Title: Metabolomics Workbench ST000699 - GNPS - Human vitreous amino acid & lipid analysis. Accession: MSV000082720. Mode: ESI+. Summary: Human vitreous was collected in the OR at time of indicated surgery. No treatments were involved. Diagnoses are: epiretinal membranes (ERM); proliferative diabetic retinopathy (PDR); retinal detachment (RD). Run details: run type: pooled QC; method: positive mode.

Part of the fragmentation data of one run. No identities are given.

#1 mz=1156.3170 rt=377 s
184.0738 = 16
746.5740 = 15
747.5692 = 5
758.5659 = 57
759.5703 = 52
760.5716 = 41
761.5787 = 7
770.5570 = 5
777.5355 = 4
782.5776 = 4
784.5847 = 13
806.5504 = 7
808.5859 = 28
1156.3229 = 100

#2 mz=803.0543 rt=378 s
184.0729 = 29
185.0737 = 5
478.3347 = 8
502.3263 = 13
504.3432 = 11
526.3350 = 10
527.3361 = 5
782.5754 = 6
784.5840 = 28
785.5876 = 49
786.5912 = 27
796.5234 = 6
797.5406 = 6
803.0533 = 100

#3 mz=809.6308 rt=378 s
124.9998 = 5
184.0733 = 100
185.0764 = 39
806.9852 = 15

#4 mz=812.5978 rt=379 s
184.0726 = 10
185.0762 = 4
186.0776 = 3
187.0796 = 1
341.3047 = 1
627.5333 = 14
753.4843 = 2
785.5778 = 1
809.5955 = 2
809.9988 = 1
812.5948 = 100

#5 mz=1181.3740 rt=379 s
184.0729 = 10
758.5623 = 56
759.5687 = 37
760.5732 = 9
784.5795 = 100
785.5822 = 90
786.5894 = 26
808.5790 = 4

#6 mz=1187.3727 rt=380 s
184.0733 = 9
746.5667 = 13
747.5737 = 9
758.5668 = 8
781.5496 = 5
782.5630 = 7
784.5842 = 86
785.5914 = 16
786.5850 = 5
806.5645 = 100
807.5580 = 7
808.5852 = 31
809.5891 = 14
1187.3618 = 47

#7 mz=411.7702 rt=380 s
86.0974 = 5
124.9996 = 3
163.0117 = 6
227.1813 = 4
309.2777 = 6
319.1976 = 100
321.2106 = 21
337.2025 = 18
345.2101 = 22
411.7704 = 23

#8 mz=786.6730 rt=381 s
124.9997 = 5
184.0731 = 100
185.0760 = 50
186.0775 = 23
784.0582 = 13

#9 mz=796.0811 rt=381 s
184.0728 = 35
601.5131 = 4
623.4988 = 10
624.5010 = 7
747.4857 = 15
748.4923 = 7
784.5792 = 100
785.5856 = 46
786.5846 = 3
790.5733 = 16

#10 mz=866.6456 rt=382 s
184.0726 = 14
606.5457 = 3
808.5817 = 100

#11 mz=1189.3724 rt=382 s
184.0731 = 12
784.5822 = 100
785.5857 = 90
786.5909 = 23
787.5956 = 3
806.5577 = 3
807.5738 = 11
808.5830 = 49
809.5857 = 42
810.5905 = 13

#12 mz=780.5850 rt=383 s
184.0733 = 55
185.0759 = 3
721.4720 = 4
758.5653 = 65
759.5668 = 48
780.5789 = 100

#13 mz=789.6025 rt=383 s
184.0738 = 14
185.0760 = 5
186.0781 = 5
187.0816 = 2
188.0829 = 1
601.5189 = 1
611.5114 = 1
735.5102 = 1
772.5813 = 6
784.5840 = 18
786.5985 = 1
787.0558 = 1
787.5781 = 1
789.5975 = 100

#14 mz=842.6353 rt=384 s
184.0731 = 14
784.5836 = 100
842.6308 = 20

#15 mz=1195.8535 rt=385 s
184.0718 = 2
478.3313 = 1
784.5850 = 13
785.5865 = 19
786.5876 = 16
787.5940 = 7
788.5935 = 2
797.5768 = 1
804.0529 = 2
806.5672 = 2
808.5851 = 1
822.5552 = 1
1187.3586 = 1
1195.8464 = 100

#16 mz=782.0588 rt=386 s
184.0729 = 100
185.0783 = 7
625.5245 = 10
731.6024 = 8
732.6173 = 13
753.6078 = 6
754.5795 = 7
759.5728 = 8
760.5839 = 16
761.5685 = 8
772.5846 = 23
773.5868 = 29
774.5933 = 9
778.5827 = 7

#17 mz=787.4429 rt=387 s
184.0735 = 100
185.0764 = 29
186.0780 = 19
766.5750 = 3
767.5782 = 3
772.5834 = 63
773.5863 = 6
784.5809 = 68
785.5868 = 11

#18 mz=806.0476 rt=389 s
184.0727 = 41
784.5811 = 100
785.5857 = 29
786.5932 = 8
796.5810 = 5
797.5785 = 6
806.0574 = 5

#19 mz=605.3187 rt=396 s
117.0098 = 10
347.1713 = 3
428.2509 = 1
441.2961 = 1
575.3030 = 37
605.3145 = 100

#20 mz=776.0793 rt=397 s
184.0717 = 69
385.2747 = 79
386.2762 = 100
390.2759 = 44
391.2794 = 38
634.5244 = 52
723.4891 = 14
760.5859 = 55
761.5895 = 58
768.5918 = 39
769.5928 = 35
772.5874 = 26
773.5853 = 38
776.0732 = 14

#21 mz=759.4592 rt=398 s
184.0726 = 100
185.0759 = 25
186.0774 = 8
741.6148 = 4

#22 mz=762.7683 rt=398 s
124.9998 = 7
184.0730 = 100
185.0757 = 61
186.0776 = 37
760.1429 = 16

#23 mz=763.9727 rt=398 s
184.0731 = 100
185.0761 = 45
186.0774 = 34
187.0804 = 5
761.1405 = 5

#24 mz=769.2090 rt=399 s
184.0729 = 22
760.5812 = 100

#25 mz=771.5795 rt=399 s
184.0728 = 100
185.0759 = 15
577.5168 = 3
599.5005 = 7
723.4908 = 9
760.5847 = 57
762.5940 = 5
763.5953 = 3

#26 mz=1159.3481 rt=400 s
184.0727 = 7
760.5829 = 57
761.5853 = 50
762.5877 = 35
763.5956 = 10
779.5535 = 3
782.5747 = 2
795.6151 = 3
798.6010 = 4
834.5970 = 14
1159.3488 = 100

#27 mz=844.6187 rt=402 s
184.0729 = 30
786.5980 = 85
834.6008 = 17
835.6031 = 31
836.6048 = 27
837.6127 = 13
844.6182 = 100

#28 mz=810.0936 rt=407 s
184.0730 = 100
786.5992 = 4
807.9947 = 4
808.5781 = 5

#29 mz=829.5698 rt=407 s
184.0728 = 14
506.3614 = 13
526.3228 = 12
627.5312 = 4
687.4337 = 9
688.2639 = 2
771.5984 = 2
789.4864 = 2
810.5835 = 6
811.6025 = 2
811.6498 = 2
812.6215 = 4
826.8967 = 2
829.5799 = 100

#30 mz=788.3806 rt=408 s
124.9997 = 5
184.0733 = 100
185.0760 = 20
186.0767 = 3

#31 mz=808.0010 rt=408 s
184.0729 = 52
185.0759 = 4
786.5984 = 100
787.6037 = 97
788.6033 = 5

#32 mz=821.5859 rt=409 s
184.0728 = 100
185.0762 = 13
649.5217 = 3
773.4876 = 4
786.6041 = 30
787.6019 = 49
788.6062 = 36
789.6029 = 7
810.5970 = 23
811.6022 = 9
812.6072 = 10
813.6091 = 7
813.6345 = 4
818.9773 = 4

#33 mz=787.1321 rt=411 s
86.0980 = 4
125.0001 = 8
184.0730 = 100
784.0727 = 7

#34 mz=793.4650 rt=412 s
651.5311 = 10
652.5359 = 100
782.5994 = 5
786.5973 = 4

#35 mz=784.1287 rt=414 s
125.0001 = 6
184.0728 = 100
185.0756 = 8
758.5902 = 4
765.6123 = 6
774.5892 = 9
775.6003 = 13
775.6322 = 4
776.6105 = 6
780.5921 = 4
781.6066 = 8

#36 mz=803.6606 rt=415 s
184.0730 = 27
185.0770 = 1
413.2650 = 1
743.5755 = 4
744.5911 = 3
745.5878 = 34
786.5959 = 4
796.5859 = 2
803.6598 = 100

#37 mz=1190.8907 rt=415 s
184.0727 = 6
720.5922 = 6
744.5955 = 9
774.5889 = 22
775.6008 = 19
776.6111 = 6
782.6088 = 6
786.5999 = 88
787.6004 = 44
808.5817 = 25
809.5745 = 12
810.6025 = 8
812.6070 = 6
1190.8729 = 100

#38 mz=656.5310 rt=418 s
267.2081 = 14
285.2196 = 9
287.2385 = 8
311.2558 = 11
335.2533 = 10
337.2720 = 50
359.2552 = 11
361.2711 = 9
385.2729 = 9
591.3625 = 7
621.4896 = 83
639.4631 = 11
639.4942 = 56
656.5283 = 100

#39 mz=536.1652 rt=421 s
147.0647 = 12
149.0445 = 6
221.0832 = 5
223.0612 = 4
265.0187 = 5
281.0515 = 87
299.0624 = 13
326.9665 = 15
341.0194 = 12
359.0266 = 4
415.0382 = 27
503.1068 = 41
519.1396 = 24
536.1655 = 100

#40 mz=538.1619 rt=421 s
148.0628 = 5
149.0468 = 5
149.0627 = 5
281.0523 = 34
282.0528 = 20
283.0481 = 51
301.0620 = 7
327.9653 = 6
328.9604 = 12
343.0197 = 11
417.0288 = 29
505.1043 = 42
521.1351 = 35
538.1657 = 100

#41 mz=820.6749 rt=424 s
184.0737 = 42
762.5995 = 100

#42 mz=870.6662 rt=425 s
184.0739 = 11
812.6161 = 100

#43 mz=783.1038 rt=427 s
184.0726 = 56
579.5418 = 7
598.5468 = 9
599.5543 = 44
641.5283 = 7
722.5366 = 14
723.5478 = 80
725.4948 = 5
759.6186 = 10
760.6339 = 5
762.5996 = 100
763.6003 = 42
768.5884 = 5
780.1093 = 6

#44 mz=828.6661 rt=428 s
184.0722 = 17
768.6105 = 6
770.6018 = 100

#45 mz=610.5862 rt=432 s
59.0628 = 21
264.2677 = 3
311.2552 = 4
312.2593 = 4
313.2604 = 3
337.2741 = 3
339.2751 = 4
534.5261 = 4
552.5300 = 1
575.4946 = 20
575.5225 = 4
593.4925 = 4
593.5082 = 2
610.5878 = 100

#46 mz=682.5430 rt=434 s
133.1014 = 4
269.2258 = 4
285.2234 = 6
293.2256 = 10
311.2336 = 14
337.2752 = 37
339.2923 = 7
345.6669 = 6
361.2711 = 32
647.4969 = 55
647.5282 = 14
665.4952 = 18
665.5219 = 18
682.5373 = 100

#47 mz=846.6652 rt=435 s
184.0737 = 14
788.6133 = 100

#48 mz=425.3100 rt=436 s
86.0930 = 1
104.1060 = 1
118.9158 = 1
136.9331 = 2
162.9456 = 10
180.9568 = 5
222.0228 = 2
240.0338 = 5
242.1324 = 1
262.2511 = 8
264.2668 = 9
416.3051 = 11
416.3267 = 1
425.3118 = 100

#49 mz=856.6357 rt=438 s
184.0732 = 12
774.5604 = 1
796.6462 = 1
797.6389 = 1
798.6370 = 26
856.6414 = 100

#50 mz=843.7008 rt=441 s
184.0731 = 21
664.6259 = 4
783.6332 = 6
785.6494 = 100
826.6703 = 5

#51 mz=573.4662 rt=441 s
59.0639 = 46
71.0902 = 3
155.1481 = 6
163.1453 = 6
328.2563 = 7
355.2806 = 34
356.2952 = 20
383.3111 = 60
383.3329 = 7
384.3181 = 100
384.3480 = 11
411.3485 = 29
412.3518 = 47
550.6234 = 8

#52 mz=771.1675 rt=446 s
184.0718 = 31
549.0205 = 9
565.5460 = 19
565.5598 = 11
608.9882 = 9
611.5975 = 33
612.5729 = 9
629.5361 = 25
629.6023 = 55
629.6326 = 23
669.2236 = 10
711.5233 = 100
711.5736 = 22
768.5860 = 21

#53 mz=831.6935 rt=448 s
184.0733 = 27
773.6453 = 42
831.6906 = 100

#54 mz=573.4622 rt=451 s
59.0631 = 30
155.1409 = 4
183.1659 = 3
355.2858 = 12
356.2852 = 8
383.3054 = 13
383.3241 = 16
384.3163 = 48
384.3394 = 3
411.3492 = 13
412.3558 = 18
571.6624 = 2
573.4625 = 100

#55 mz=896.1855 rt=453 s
596.9322 = 12
684.0002 = 13
684.9975 = 33
685.0204 = 22
773.0743 = 70
789.0771 = 12
789.1082 = 21
789.1253 = 27
836.5668 = 17
837.6070 = 15
861.1774 = 12
879.1499 = 65
879.1893 = 20
896.1870 = 100

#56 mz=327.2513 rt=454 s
57.0724 = 15
59.0644 = 1
127.1094 = 11
153.0748 = 9
174.9905 = 2
215.0168 = 2
215.0323 = 7
266.9837 = 6
327.2520 = 100

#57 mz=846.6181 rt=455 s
184.0733 = 19
663.5620 = 4
787.5615 = 22
787.6785 = 8
788.6030 = 3
788.6723 = 100

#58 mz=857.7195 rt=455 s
184.0733 = 14
797.6373 = 4
799.6655 = 100
857.7218 = 19

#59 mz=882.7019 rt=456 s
184.0742 = 7
822.6431 = 7
823.6389 = 3
824.6486 = 100
882.6922 = 21

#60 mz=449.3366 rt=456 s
59.0627 = 100
419.3099 = 20
419.3298 = 20

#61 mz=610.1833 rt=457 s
147.0653 = 2
221.0837 = 14
266.9991 = 10
281.0508 = 15
285.0094 = 3
299.0612 = 2
326.9658 = 3
355.0702 = 75
371.1025 = 3
400.9838 = 10
415.0356 = 7
489.0550 = 3
577.1237 = 4
610.1826 = 100

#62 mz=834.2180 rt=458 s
221.0839 = 16
460.9447 = 8
474.9990 = 9
489.0562 = 8
534.9676 = 38
608.9903 = 17
623.0414 = 28
697.0462 = 12
711.1116 = 43
727.1373 = 32
785.1230 = 10
799.1904 = 8
817.1896 = 100
834.2158 = 74

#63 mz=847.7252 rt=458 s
184.0732 = 15
185.0769 = 4
788.6746 = 12
789.6673 = 100
809.6531 = 6
847.7236 = 16

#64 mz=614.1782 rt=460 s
222.0822 = 2
223.0826 = 3
268.9951 = 3
283.0477 = 4
284.0494 = 2
285.0416 = 2
355.0680 = 4
356.0683 = 3
357.0684 = 18
358.0705 = 7
359.0657 = 12
402.9934 = 2
403.9902 = 2
614.1758 = 100

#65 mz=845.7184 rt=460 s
184.0729 = 18
787.6664 = 100
845.7205 = 13

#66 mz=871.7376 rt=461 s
184.0728 = 16
813.6829 = 100
871.7338 = 13

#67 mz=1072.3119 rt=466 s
221.0807 = 1
281.0520 = 2
341.0121 = 2
355.0716 = 15
371.1004 = 13
429.0859 = 9
445.1251 = 9
503.1084 = 3
519.1452 = 3
577.1404 = 1
664.4483 = 2
725.1559 = 2
1037.2725 = 11
1072.3066 = 100

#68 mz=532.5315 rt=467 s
89.0597 = 9
143.0153 = 23
151.0967 = 61
327.2534 = 7
329.2151 = 29
333.2992 = 10
343.2469 = 4
347.3135 = 3
355.2831 = 5
371.2426 = 16
497.3775 = 4
515.3541 = 4
515.4145 = 79
532.5278 = 100

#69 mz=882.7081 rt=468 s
184.0742 = 10
823.6263 = 5
824.6511 = 100
852.6360 = 5

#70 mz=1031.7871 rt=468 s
413.2633 = 16
641.5079 = 100
1031.7844 = 21

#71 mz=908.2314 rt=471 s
221.0834 = 7
355.0700 = 14
371.1042 = 8
429.0846 = 8
445.1171 = 5
534.9647 = 9
608.9897 = 8
623.0245 = 4
623.0607 = 5
697.0664 = 15
785.1261 = 30
801.1584 = 38
891.2165 = 12
908.2401 = 100

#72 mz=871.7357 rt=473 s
184.0732 = 15
811.6631 = 3
813.6819 = 100
871.7332 = 23

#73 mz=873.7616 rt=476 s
184.0725 = 13
600.4975 = 6
786.5930 = 11
801.6822 = 6
814.5727 = 16
815.6926 = 100
843.6435 = 9
873.7621 = 20

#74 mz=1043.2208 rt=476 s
801.6714 = 5
823.6465 = 9
824.6655 = 4
832.0136 = 4
832.0422 = 17
845.0884 = 6
846.1069 = 10
919.1203 = 6
920.1119 = 28
920.1376 = 13
936.1251 = 8
936.1550 = 20
1026.1965 = 20
1043.2264 = 100

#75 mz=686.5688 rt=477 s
231.1760 = 14
247.2474 = 10
295.2434 = 21
313.2505 = 32
339.2903 = 89
339.3127 = 9
341.3084 = 23
651.5239 = 43
651.5470 = 77
669.5408 = 70
669.5758 = 12
686.5785 = 100

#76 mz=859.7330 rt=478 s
184.0727 = 16
801.6812 = 100
859.7277 = 21

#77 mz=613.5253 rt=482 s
313.2731 = 9
314.2765 = 10
339.2891 = 8
340.2920 = 11
578.5209 = 100
596.5314 = 3

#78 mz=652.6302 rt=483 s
59.0640 = 12
263.2367 = 3
337.2762 = 3
355.2827 = 10
379.2887 = 5
407.3093 = 4
435.3403 = 4
463.3736 = 8
491.4069 = 8
576.5675 = 7
617.5248 = 2
617.5481 = 10
634.6086 = 4
652.6314 = 100

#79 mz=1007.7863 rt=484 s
413.2634 = 65
617.5078 = 100
1007.7853 = 48

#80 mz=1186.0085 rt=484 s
564.4546 = 5
591.4941 = 51
616.5549 = 4
617.5093 = 100
643.5236 = 7
644.5239 = 15
645.5049 = 4
1186.0229 = 53

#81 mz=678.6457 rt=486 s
59.0628 = 14
88.1181 = 2
177.1138 = 1
262.2484 = 1
379.2888 = 1
602.5707 = 1
602.5941 = 3
618.1746 = 1
661.5023 = 3
678.6443 = 100

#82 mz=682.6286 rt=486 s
59.0687 = 7
88.1133 = 66
339.2877 = 9
496.2768 = 7
497.2645 = 17
553.3472 = 11
647.5469 = 38
664.6151 = 12
665.4632 = 100
682.6278 = 87

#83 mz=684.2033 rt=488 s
147.0654 = 4
207.0319 = 7
221.0843 = 20
225.0431 = 4
266.9990 = 7
281.0511 = 12
295.1034 = 6
341.0178 = 49
355.0700 = 46
359.0286 = 10
400.9849 = 9
429.0880 = 84
489.0557 = 5
684.1979 = 100

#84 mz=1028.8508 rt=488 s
149.0240 = 9
279.1591 = 15
330.2802 = 4
339.2941 = 16
341.3043 = 3
391.2825 = 65
408.3204 = 5
603.5283 = 100
621.5510 = 13
638.5718 = 60
839.6760 = 4
1011.7567 = 15
1028.8372 = 16
1028.8502 = 6

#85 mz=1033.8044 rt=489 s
413.2648 = 32
642.5615 = 3
643.5213 = 100
1033.7935 = 36

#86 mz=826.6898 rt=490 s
184.0737 = 22
654.6148 = 11
778.6095 = 26
815.6962 = 100

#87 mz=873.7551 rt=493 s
184.0734 = 15
815.6985 = 100
873.7484 = 15

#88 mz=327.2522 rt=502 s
57.0734 = 12
109.1025 = 2
127.1120 = 13
141.0748 = 4
152.0525 = 2
152.0647 = 2
168.0529 = 2
215.0247 = 4
224.9747 = 9
229.1030 = 5
233.0435 = 5
266.9927 = 16
310.2449 = 5
327.2536 = 100

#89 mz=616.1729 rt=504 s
313.2711 = 17
314.2751 = 8
341.3027 = 6
341.3273 = 2
342.2987 = 6
342.3202 = 3
557.1472 = 3
557.1694 = 17
580.5362 = 52
580.5632 = 14
581.5469 = 3
616.1760 = 100

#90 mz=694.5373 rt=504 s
59.0635 = 3
407.2718 = 4
579.5313 = 100
653.3098 = 10
677.5070 = 4
694.5381 = 17

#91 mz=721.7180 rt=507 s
88.1141 = 14
264.2655 = 20
369.3450 = 10
370.3509 = 35
580.5305 = 14
586.5872 = 9
604.6004 = 100
616.5908 = 17
622.6077 = 70
648.6246 = 10
653.3252 = 51
661.4955 = 20
661.5420 = 10
721.7239 = 86
